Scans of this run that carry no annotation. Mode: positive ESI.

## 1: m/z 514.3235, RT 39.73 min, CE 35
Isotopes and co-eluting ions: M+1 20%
504.925,103
502.544,31
497.455,26
496.290,242
495.267,22
488.382,91
479.969,22
425.333,112
401.258,28
399.177,26
397.087,36
383.188,48
364.299,33
340.861,39
329.329,27
328.254,45
310.040,103
300.233,590
298.244,20
217.225,23
215.159,34
187.115,1000

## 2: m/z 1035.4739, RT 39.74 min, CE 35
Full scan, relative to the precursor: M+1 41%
1018.528,220
1017.477,227
1000.412,171
999.517,73
983.197,39
982.126,49
907.373,60
904.464,815
887.334,1000
886.424,397
876.479,31
870.405,108
869.394,224
868.629,48
859.481,47
852.348,29
834.993,31
793.408,51
758.368,107
757.335,304
742.215,29
741.289,32
740.347,355
739.356,187
723.281,78
722.204,147
704.393,36
628.361,94
611.315,107
610.565,31
576.503,29
536.175,40
516.300,42
500.443,34
483.297,66
482.300,30

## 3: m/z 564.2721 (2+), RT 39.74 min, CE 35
1015.608,46
1014.515,67
853.575,52
852.479,374
851.517,1000
737.527,28
736.505,83
720.364,22
589.388,77
556.070,30
555.379,51
508.002,119
499.022,78
392.195,22
277.035,129
249.145,114

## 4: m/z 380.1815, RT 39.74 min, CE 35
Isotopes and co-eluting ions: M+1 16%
362.204,1000
344.183,29
223.127,164
215.021,118
197.021,652
169.069,73

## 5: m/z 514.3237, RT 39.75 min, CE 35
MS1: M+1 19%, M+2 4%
505.317,46
496.284,205
488.952,23
488.127,45
425.222,79
401.281,33
399.020,41
397.293,44
393.027,20
328.096,57
310.199,142
300.235,655
211.098,21
187.139,1000

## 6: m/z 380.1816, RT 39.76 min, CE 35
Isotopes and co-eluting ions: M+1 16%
362.204,1000
223.114,146
214.980,127
197.015,634
169.066,69

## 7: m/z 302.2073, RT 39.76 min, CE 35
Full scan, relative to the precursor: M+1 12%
284.046,302
273.803,22
257.303,427
255.317,26
239.168,118
189.089,299
171.076,1000
143.130,111
142.037,88
131.970,243

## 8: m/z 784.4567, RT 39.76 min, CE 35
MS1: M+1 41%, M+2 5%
767.430,180
766.225,317
749.175,79
748.527,34
669.783,34
667.408,484
653.571,124
651.389,33
650.420,77
639.539,39
637.614,35
632.939,37
625.486,34
619.537,33
603.381,154
602.407,51
585.394,219
584.513,72
568.555,37
562.444,59
557.348,91
543.261,258
541.368,33
540.366,71
539.209,42
522.447,39
457.430,52
437.094,39
430.363,1000
429.735,135
427.345,74
426.254,61
412.237,70
342.979,43
313.131,45
295.120,45

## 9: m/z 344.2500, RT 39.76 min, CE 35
335.210,55
226.990,1000
211.110,31
199.024,105

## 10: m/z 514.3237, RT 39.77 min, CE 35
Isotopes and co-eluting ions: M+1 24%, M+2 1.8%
505.067,36
496.353,169
495.734,28
488.404,26
425.320,120
407.185,22
399.175,20
364.353,29
328.049,42
310.217,131
300.144,506
211.096,23
187.083,1000

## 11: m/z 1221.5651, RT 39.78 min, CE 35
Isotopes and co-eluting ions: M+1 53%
1204.533,76
1203.540,513
1202.639,148
1186.536,73
1185.401,107
1104.417,791
1103.374,235
1087.376,202
1086.359,523
1069.466,80
1033.491,1000
1032.575,269
1016.330,405
1015.481,641
1014.716,170
998.543,239
997.483,123
989.571,96
988.501,124
944.593,143
934.478,316
933.389,65
917.410,118
916.475,227
914.510,55
899.494,98
890.573,58
770.332,64
756.350,76
738.399,186
721.383,85
720.307,112
703.387,94
675.424,60
585.422,76
484.328,198

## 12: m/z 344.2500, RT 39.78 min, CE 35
335.018,82
326.169,39
304.333,23
230.248,40
227.039,1000
213.089,36
212.237,39
199.077,74
170.916,21
147.166,21

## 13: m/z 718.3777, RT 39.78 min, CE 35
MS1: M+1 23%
700.344,36
699.353,30
506.292,1000

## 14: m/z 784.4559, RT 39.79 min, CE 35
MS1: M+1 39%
767.617,102
766.487,314
765.820,66
760.079,33
749.656,242
748.256,91
721.051,34
709.572,43
690.021,43
682.480,41
677.549,35
667.407,406
653.769,33
652.545,40
650.431,48
649.495,62
635.556,76
603.341,61
596.469,33
586.301,142
585.144,179
584.093,51
568.201,32
557.295,182
556.166,75
546.617,41
543.393,618
539.397,105
538.342,54
483.190,37
430.252,1000
427.450,86
426.403,80
385.293,60
332.351,52
228.082,33

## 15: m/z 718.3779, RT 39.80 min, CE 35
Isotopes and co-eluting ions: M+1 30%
700.454,29
699.522,32
506.262,1000

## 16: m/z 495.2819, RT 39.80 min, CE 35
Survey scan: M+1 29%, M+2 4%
486.994,23
486.222,25
478.730,34
477.429,193
476.782,92
473.887,28
471.683,23
459.116,27
449.355,24
422.075,26
413.466,25
386.220,144
381.856,29
364.396,22
361.365,26
346.008,71
314.220,1000
295.191,916
269.017,233
200.995,270
181.939,27
173.201,48

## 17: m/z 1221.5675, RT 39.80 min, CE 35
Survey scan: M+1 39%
1204.714,163
1203.519,727
1202.665,117
1186.532,94
1185.453,118
1104.517,945
1103.705,246
1087.580,249
1086.543,491
1085.733,104
1069.429,193
1068.399,70
1059.430,87
1033.534,1000
1032.681,276
1016.516,418
1015.452,799
1014.540,80
998.424,262
997.416,83
989.526,71
944.450,63
934.214,341
917.407,184
916.479,260
914.454,82
899.450,151
897.384,59
886.435,76
755.988,59
738.400,141
721.307,69
720.401,111
703.360,82
484.320,274
474.416,59

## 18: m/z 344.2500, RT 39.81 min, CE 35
335.208,95
326.080,138
321.247,28
312.228,21
302.245,28
298.324,30
283.344,33
255.219,26
231.097,75
230.251,43
229.176,37
227.113,1000
213.116,24
210.984,45
199.133,115
182.932,31
128.915,21

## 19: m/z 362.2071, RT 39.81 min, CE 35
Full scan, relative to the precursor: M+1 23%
352.979,91
344.327,84
304.741,27
263.141,1000
245.118,93
217.099,32
215.121,54
197.075,568
168.952,153
166.035,103
120.062,22

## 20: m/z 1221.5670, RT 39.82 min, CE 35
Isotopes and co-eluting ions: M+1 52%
1204.632,113
1203.536,586
1202.659,96
1186.566,54
1104.572,733
1103.750,198
1102.702,97
1087.517,154
1086.458,471
1069.583,80
1068.724,121
1033.406,1000
1032.500,199
1016.415,399
1015.372,660
1005.505,61
998.496,263
997.481,79
989.515,65
944.450,72
934.395,203
932.383,56
917.525,144
916.479,281
914.366,71
899.441,80
898.586,56
817.161,51
809.429,52
738.433,121
721.231,93
720.221,91
703.317,82
675.296,63
585.365,81
484.392,204

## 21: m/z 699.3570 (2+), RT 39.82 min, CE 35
1265.611,61
1213.721,27
1118.619,107
1100.539,23
1017.563,28
937.845,44
880.582,46
799.372,23
759.503,37
752.444,53
681.519,87
680.519,56
646.466,45
639.285,36
633.359,1000
624.366,643
619.334,604
611.481,64
610.384,78
607.414,835
598.652,98
597.358,45
576.954,22
568.420,27
559.747,147
550.740,183
545.751,55
541.481,60
527.333,82
518.423,25
467.490,22

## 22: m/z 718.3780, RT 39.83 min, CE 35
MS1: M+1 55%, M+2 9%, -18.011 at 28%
700.323,33
506.277,1000

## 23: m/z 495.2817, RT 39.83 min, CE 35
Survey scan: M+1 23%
486.330,32
477.353,128
476.440,26
459.254,47
450.689,25
449.217,31
386.249,183
363.200,22
346.297,50
344.082,21
314.111,1000
295.200,915
269.203,330
219.130,23
200.980,299
173.128,56

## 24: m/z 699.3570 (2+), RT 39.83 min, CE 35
1265.686,44
1119.696,28
1118.586,81
1100.780,26
1017.478,29
759.448,28
752.445,30
690.391,26
682.212,37
681.364,35
646.306,27
639.372,29
633.547,1000
624.564,542
619.594,512
611.485,76
610.868,45
610.137,33
607.617,860
599.355,43
598.521,59
597.497,85
577.119,31
560.043,106
550.953,96
545.957,45
541.384,34
527.483,48

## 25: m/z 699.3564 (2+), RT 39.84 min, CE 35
1265.697,52
1213.617,44
1118.525,107
1017.597,35
938.003,32
880.443,38
799.800,25
759.540,39
752.397,30
681.569,75
680.652,25
646.327,27
639.392,42
634.065,22
633.378,1000
625.066,22
624.327,646
619.422,523
611.352,71
610.401,76
607.432,856
598.707,99
597.471,46
576.962,28
559.834,130
550.928,137
545.865,53
541.405,54
527.397,58
518.381,35

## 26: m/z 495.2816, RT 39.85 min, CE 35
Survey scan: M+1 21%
486.321,44
478.475,40
477.164,187
473.841,28
459.247,65
451.257,52
449.328,22
438.471,21
386.343,237
346.374,29
314.128,953
295.226,1000
285.737,21
269.232,323
257.135,20
200.953,345
182.174,26
173.134,57

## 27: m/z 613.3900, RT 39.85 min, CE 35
595.378,54
594.383,27
500.407,47
497.485,24
494.404,22
482.429,64
401.255,120
397.188,1000
369.246,326
351.968,28
298.163,224
284.037,48
226.979,69
217.142,66

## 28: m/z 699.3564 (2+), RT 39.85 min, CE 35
1266.717,26
1265.666,35
1214.564,21
1213.621,22
1119.598,28
1118.561,59
1017.545,22
759.421,46
752.416,24
682.357,27
681.562,45
639.407,35
633.521,1000
624.569,525
619.560,551
611.553,48
610.622,102
607.585,901
599.167,88
598.363,52
597.471,32
576.783,21
559.991,141
550.954,124
545.866,42
541.516,26
527.494,40
518.299,21

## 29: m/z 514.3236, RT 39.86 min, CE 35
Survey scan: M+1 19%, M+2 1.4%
506.192,52
497.270,164
496.295,170
489.056,21
479.224,26
426.257,66
425.221,86
416.441,22
397.352,24
383.294,22
350.156,52
334.187,22
328.143,63
311.162,46
310.060,83
301.207,149
300.149,531
211.014,28
188.065,121
187.085,1000

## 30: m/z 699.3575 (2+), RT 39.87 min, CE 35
1265.587,78
1213.544,34
1118.598,91
1100.711,23
1017.385,21
987.431,25
951.530,20
880.658,28
858.575,24
759.427,50
752.320,40
681.517,76
677.038,26
661.916,21
646.344,49
639.279,44
633.421,1000
625.499,21
624.386,585
619.385,592
611.348,73
610.360,65
607.438,991
598.730,96
597.438,56
559.865,137
551.699,21
550.753,126
545.842,59
532.386,21
527.291,50
518.325,38

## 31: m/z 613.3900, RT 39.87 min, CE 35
603.658,21
595.313,76
500.378,40
494.290,31
482.384,50
401.258,132
397.249,1000
369.154,325
352.270,29
298.230,200
284.136,45
227.069,61
217.088,84

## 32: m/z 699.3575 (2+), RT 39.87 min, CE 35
1266.630,25
1265.715,60
1119.728,42
1118.540,82
1100.630,30
1017.542,26
880.555,34
752.431,30
690.521,21
681.579,39
646.483,21
639.466,22
633.555,1000
624.528,539
619.548,513
611.571,66
610.503,72
608.717,22
607.591,828
599.103,67
598.225,50
597.268,48
576.783,20
560.031,130
551.035,119
546.006,53
541.275,21
527.576,32

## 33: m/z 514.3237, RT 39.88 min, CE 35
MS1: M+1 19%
505.995,56
498.250,28
497.249,291
496.254,113
479.269,38
470.409,34
451.324,21
426.233,106
425.208,51
407.799,21
400.161,30
398.290,23
384.304,53
383.664,23
350.124,28
329.125,48
328.095,40
312.357,23
311.222,59
310.101,86
301.205,207
300.131,467
211.103,30
188.054,228
187.018,1000

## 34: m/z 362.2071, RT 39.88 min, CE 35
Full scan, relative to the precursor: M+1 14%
344.194,85
263.124,1000
245.078,161
217.055,44
215.186,67
197.050,492
168.990,118
166.012,87

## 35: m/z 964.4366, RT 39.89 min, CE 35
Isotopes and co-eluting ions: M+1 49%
947.443,95
946.498,190
945.832,74
929.385,166
928.441,38
912.391,22
911.462,35
833.309,1000
816.342,760
815.390,240
799.326,133
798.382,133
793.358,49
781.335,37
735.456,29
687.300,60
686.323,408
669.311,196
668.278,111
665.455,21
652.308,82
651.312,78
576.362,21
558.245,36
557.253,69
540.306,83
539.296,22
536.283,41
523.322,26
518.657,22

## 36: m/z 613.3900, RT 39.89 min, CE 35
595.357,60
500.308,34
494.381,25
482.349,39
441.054,21
401.289,120
397.160,1000
369.163,309
352.164,28
298.196,231
284.144,41
227.095,64
217.128,89

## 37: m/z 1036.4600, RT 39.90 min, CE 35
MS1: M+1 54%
1019.532,234
1018.480,344
1017.825,56
1001.536,64
1000.542,121
908.311,207
905.551,1000
904.888,344
888.469,437
887.380,716
877.430,49
871.349,57
870.411,209
869.368,77
859.596,75
852.282,76
793.315,91
777.465,112
759.343,168
758.349,454
742.398,52
741.390,229
740.352,408
731.237,65
723.376,202
662.436,78
630.386,84
629.379,128
612.332,180
611.236,74
594.227,56
519.212,51
516.197,87
501.361,66
482.876,64
369.301,59

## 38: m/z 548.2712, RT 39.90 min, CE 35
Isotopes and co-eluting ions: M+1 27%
539.581,28
530.303,1000
512.458,26
487.209,21
486.318,243
433.150,22
344.246,146
306.138,399
288.175,37
205.061,24

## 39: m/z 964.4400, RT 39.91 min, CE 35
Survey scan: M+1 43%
947.406,97
946.385,214
929.452,132
928.737,61
912.466,28
911.255,23
833.413,1000
816.351,699
815.279,281
799.299,128
798.425,117
797.697,43
793.378,54
781.297,42
764.344,20
735.503,34
687.462,48
686.312,347
670.211,40
669.314,191
668.306,134
665.247,22
652.317,59
651.344,47
635.189,38
634.242,32
558.309,32
557.320,43
540.324,80
522.278,23
429.370,22
369.142,21

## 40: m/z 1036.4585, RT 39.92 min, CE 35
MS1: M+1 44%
1019.523,157
1018.411,505
1001.448,86
1000.533,155
908.303,195
905.396,1000
904.774,138
888.441,402
887.402,910
877.160,67
870.336,167
869.336,118
859.379,59
852.460,68
794.394,57
793.367,70
777.408,111
759.293,129
758.330,535
742.267,65
741.395,191
740.364,324
724.425,62
723.292,145
665.329,60
630.288,118
629.369,144
612.386,172
611.291,108
594.266,71
577.336,75
536.367,57
516.298,88
501.236,74
483.205,62
466.224,52

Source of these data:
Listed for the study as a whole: food metagenome, blank sample
Instrument: LTQ-FT (Thermo Fisher Scientific)
Run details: food: Natto; organism: food metagenome
Study: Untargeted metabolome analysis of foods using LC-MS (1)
